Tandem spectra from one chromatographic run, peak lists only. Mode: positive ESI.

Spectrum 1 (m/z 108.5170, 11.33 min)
    105.013 25
    104.995 29
    98.019 22
    96.008 96
    89.910 16
    87.004 100
    77.998 43

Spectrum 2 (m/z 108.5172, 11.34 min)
    107.017 24
    104.021 21
    96.009 34
    87.004 100
    86.006 10

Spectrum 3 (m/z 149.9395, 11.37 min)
    149.938 100
    142.008 9
    137.055 10
    131.931 32
    130.996 7
    130.964 9
    127.029 9
    126.920 8
    125.958 16
    125.940 7
    121.958 8
    118.960 7
    118.015 13
    116.971 30
    113.981 6
    108.912 7
    107.953 6
    105.026 13
    100.024 9
    93.954 9
    90.898 22
    88.932 12

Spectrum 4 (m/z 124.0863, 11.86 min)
    124.087 100
    116.971 5

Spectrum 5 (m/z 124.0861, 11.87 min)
    124.087 100
    75.946 5

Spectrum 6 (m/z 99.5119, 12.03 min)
    98.000 17
    97.010 100
    88.003 56
    75.920 8

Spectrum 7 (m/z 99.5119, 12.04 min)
    98.006 16
    97.009 100
    88.004 52
    87.880 6
    74.935 5

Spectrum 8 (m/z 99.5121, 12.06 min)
    98.005 20
    97.105 5
    97.009 100
    89.004 8
    88.004 14
    87.989 7
    87.002 15
    79.996 10
    78.999 7

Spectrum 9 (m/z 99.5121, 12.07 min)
    98.007 19
    97.010 100
    96.009 5
    89.001 5
    88.002 28

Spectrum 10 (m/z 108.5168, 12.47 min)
    105.015 12
    99.946 7
    96.009 71
    95.010 13
    92.047 10
    91.999 14
    87.005 100
    86.000 19
    77.994 21

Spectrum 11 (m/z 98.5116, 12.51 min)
    96.010 100
    95.013 9
    88.020 14
    87.004 91
    84.995 9

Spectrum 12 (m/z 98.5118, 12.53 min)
    96.117 5
    96.009 43
    95.013 22
    90.945 9
    87.004 100
    77.995 11

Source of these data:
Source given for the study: Escherichia coli
Mass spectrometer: maXis 4G
Study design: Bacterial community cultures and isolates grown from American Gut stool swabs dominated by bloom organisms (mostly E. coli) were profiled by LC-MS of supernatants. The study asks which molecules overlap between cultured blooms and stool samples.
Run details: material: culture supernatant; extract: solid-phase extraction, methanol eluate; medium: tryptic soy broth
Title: AMG Bloom Attack
